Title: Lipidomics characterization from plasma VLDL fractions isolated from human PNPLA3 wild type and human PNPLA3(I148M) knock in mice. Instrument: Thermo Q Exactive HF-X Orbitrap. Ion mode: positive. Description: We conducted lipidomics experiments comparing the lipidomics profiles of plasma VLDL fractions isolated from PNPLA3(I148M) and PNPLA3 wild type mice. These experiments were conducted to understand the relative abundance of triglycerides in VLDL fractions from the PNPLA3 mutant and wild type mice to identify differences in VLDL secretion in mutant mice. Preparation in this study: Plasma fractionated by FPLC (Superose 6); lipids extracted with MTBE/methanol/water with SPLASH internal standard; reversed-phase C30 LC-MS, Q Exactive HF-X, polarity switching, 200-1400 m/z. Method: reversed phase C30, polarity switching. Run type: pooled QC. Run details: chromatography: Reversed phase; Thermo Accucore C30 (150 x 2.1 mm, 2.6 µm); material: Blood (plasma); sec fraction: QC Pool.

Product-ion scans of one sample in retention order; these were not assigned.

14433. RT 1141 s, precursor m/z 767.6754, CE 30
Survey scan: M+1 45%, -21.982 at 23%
mass/charge,I(rel)
83.061,999
210.167,239
386.341,60

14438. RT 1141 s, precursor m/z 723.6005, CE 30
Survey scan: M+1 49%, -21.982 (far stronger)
mass/charge,I(rel)
723.599,999
495.265,40
700.639,35
551.329,24
83.061,21
59.061,19
375.874,19
715.568,19
81.070,18
97.101,17
436.069,17
710.160,17
649.106,16
260.762,16
82.043,16
95.086,15
263.743,15
445.700,15

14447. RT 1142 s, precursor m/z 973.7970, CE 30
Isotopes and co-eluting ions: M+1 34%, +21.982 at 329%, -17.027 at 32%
mass/charge,I(rel)
95.086,999
81.070,823
105.070,646
109.101,544
83.086,524
425.249,474
120.916,460
303.160,445
190.820,441
202.771,429
471.566,416
261.820,414
623.750,411

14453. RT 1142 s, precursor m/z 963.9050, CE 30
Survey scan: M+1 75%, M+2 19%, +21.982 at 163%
mass/charge,I(rel)
381.383,999
100.112,350
645.628,295
364.356,268

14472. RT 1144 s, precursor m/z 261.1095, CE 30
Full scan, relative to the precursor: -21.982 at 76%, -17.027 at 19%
mass/charge,I(rel)
213.233,999
261.110,971
173.081,546
155.070,282
213.246,271
139.110,197
232.154,195
90.934,192
195.184,190
52.991,181
176.146,179
143.005,163
149.897,161

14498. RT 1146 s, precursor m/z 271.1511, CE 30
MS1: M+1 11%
mass/charge,I(rel)
271.151,999
229.104,184
211.094,137
167.104,119
95.086,118
83.086,65
161.984,61
69.070,60
99.897,56
56.893,52
65.928,50
137.994,50

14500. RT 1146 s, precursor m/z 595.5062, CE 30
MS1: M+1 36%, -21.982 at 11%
mass/charge,I(rel)
595.514,999
69.045,570
161.940,205
496.884,177
575.129,172
297.306,167
150.086,152
191.883,145
75.027,140
75.033,140

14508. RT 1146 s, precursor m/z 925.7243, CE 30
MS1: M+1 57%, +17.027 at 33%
mass/charge,I(rel)
95.086,999
81.070,892
925.717,663
83.086,659
79.055,593
109.101,564
105.070,509
700.922,509
67.055,508
599.499,475
93.070,458
97.101,451
123.117,431
74.060,414
123.041,401
218.055,380
121.101,375

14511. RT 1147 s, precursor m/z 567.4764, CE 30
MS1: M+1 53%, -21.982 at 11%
mass/charge,I(rel)
567.479,999
211.970,530
69.045,405
211.957,201
95.086,128
93.037,121
357.318,98
368.091,98
178.970,98
69.071,96
303.147,96
251.173,95
454.449,95
75.027,94
59.953,90
316.741,90
225.764,89
87.983,88

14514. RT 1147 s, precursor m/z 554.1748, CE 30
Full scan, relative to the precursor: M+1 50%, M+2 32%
mass/charge,I(rel)
210.222,999
210.209,206
355.068,148
210.245,135
223.064,122
299.062,93
478.238,88
521.560,87
140.862,82
210.256,81
62.086,79
73.047,76
302.200,75
433.877,74
50.038,68
50.910,63

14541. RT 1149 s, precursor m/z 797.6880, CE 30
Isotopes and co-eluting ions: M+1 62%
mass/charge,I(rel)
97.076,999

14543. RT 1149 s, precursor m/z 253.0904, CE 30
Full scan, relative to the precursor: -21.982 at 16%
mass/charge,I(rel)
253.090,999
121.966,162
185.903,134
126.866,120
169.035,104
209.826,92
110.063,90
137.032,90
212.102,89

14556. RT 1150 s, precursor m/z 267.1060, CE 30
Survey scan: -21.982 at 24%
mass/charge,I(rel)
267.106,999
213.112,344
213.099,142
249.096,119
98.984,114
222.129,94
161.997,82
185.903,81
213.125,71
53.982,60
212.191,60

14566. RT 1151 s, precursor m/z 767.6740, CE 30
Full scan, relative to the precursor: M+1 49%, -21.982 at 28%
mass/charge,I(rel)
83.061,999
95.086,47
386.341,45

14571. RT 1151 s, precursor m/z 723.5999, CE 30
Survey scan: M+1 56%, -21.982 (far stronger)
mass/charge,I(rel)
723.599,999
495.265,31
699.714,26
57.071,21
59.061,21
83.061,21
109.101,19
97.101,18
83.086,17
69.045,17
701.605,16
81.070,16
246.794,15
474.542,15
383.180,15
637.507,14
307.697,14
56.932,13

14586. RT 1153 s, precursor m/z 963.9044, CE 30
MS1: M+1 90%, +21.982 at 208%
mass/charge,I(rel)
381.383,999
100.112,363
645.628,291
364.356,258

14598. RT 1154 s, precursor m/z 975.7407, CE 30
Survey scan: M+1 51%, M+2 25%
mass/charge,I(rel)
81.070,999
93.070,645
95.086,579
702.445,568
671.496,543
69.070,538
109.101,525
79.055,514
131.085,416
121.101,405
119.086,400
975.739,387
306.819,379
740.085,362
91.054,357
161.132,338
107.086,326
83.086,325

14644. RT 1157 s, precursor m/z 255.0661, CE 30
mass/charge,I(rel)
210.190,999
255.066,954
210.177,741
177.008,692
191.024,257
95.086,174
171.014,132
136.038,115
88.075,102

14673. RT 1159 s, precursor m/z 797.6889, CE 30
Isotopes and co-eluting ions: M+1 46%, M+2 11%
mass/charge,I(rel)
97.076,999

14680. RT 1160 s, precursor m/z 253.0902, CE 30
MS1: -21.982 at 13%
mass/charge,I(rel)
253.090,999
211.055,839
121.966,97
167.838,75
78.889,74
100.964,73
84.113,72
176.178,71
241.302,70
215.154,66

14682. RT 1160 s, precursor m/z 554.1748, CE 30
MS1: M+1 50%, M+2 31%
mass/charge,I(rel)
210.222,999
223.063,175
210.245,138
210.209,134
210.199,104
210.255,104
285.010,100
355.069,96
276.279,89
152.026,85
91.058,81
201.985,74
91.940,70
57.066,69
316.959,66

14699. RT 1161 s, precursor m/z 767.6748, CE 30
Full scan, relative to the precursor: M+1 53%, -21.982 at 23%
mass/charge,I(rel)
83.061,999
386.340,57

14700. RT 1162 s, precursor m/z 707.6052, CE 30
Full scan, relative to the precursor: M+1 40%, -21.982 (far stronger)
mass/charge,I(rel)
707.599,999
69.045,200
167.055,134
513.623,101
448.205,94
149.045,91
453.961,87
610.929,86
432.284,86
226.051,85
616.604,84
625.217,80
71.086,78
459.701,78
528.556,75
244.782,73
60.939,72
93.037,69

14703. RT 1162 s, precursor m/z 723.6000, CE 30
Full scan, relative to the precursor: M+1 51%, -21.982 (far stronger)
mass/charge,I(rel)
723.600,999
495.263,43
700.608,33
105.070,20
83.061,19
601.644,18
533.745,17
90.965,17
89.060,17
381.333,17
95.086,15
98.910,15
62.998,15
121.003,15
60.081,15
50.900,15

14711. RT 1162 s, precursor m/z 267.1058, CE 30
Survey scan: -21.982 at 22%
mass/charge,I(rel)
267.106,999
249.096,67
183.092,64
69.045,61
231.958,58
161.892,55
59.955,53
208.982,52

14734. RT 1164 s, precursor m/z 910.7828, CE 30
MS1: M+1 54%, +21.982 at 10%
mass/charge,I(rel)
95.086,999
97.102,891
67.055,695
81.070,661
701.180,633
109.101,570
182.007,537
440.402,513
154.038,511
93.070,491
301.002,456
244.848,452
285.724,449
83.061,435
123.117,426
141.028,409

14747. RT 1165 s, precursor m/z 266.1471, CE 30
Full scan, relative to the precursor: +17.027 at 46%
mass/charge,I(rel)
221.126,999
266.147,785
210.145,669
210.132,386
161.974,86
207.025,75
59.050,73
180.841,68
175.001,67
60.031,66
188.050,63
59.075,61

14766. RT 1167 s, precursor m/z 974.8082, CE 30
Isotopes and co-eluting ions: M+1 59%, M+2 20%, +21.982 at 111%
mass/charge,I(rel)
81.070,999
69.070,683
105.070,678
97.076,676
91.055,667
79.055,516
83.086,488
119.086,456
701.468,426
93.070,421
95.086,391
720.383,388
71.086,369
756.719,363
135.117,361
109.101,342
339.287,340
289.113,330

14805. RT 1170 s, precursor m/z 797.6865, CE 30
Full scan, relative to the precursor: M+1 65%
mass/charge,I(rel)
97.076,999
211.965,110

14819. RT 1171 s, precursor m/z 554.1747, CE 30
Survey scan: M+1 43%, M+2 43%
mass/charge,I(rel)
211.061,999
211.048,720
355.069,505
285.009,305
299.061,288
73.047,219
422.910,180
434.182,170
223.062,166
202.103,155
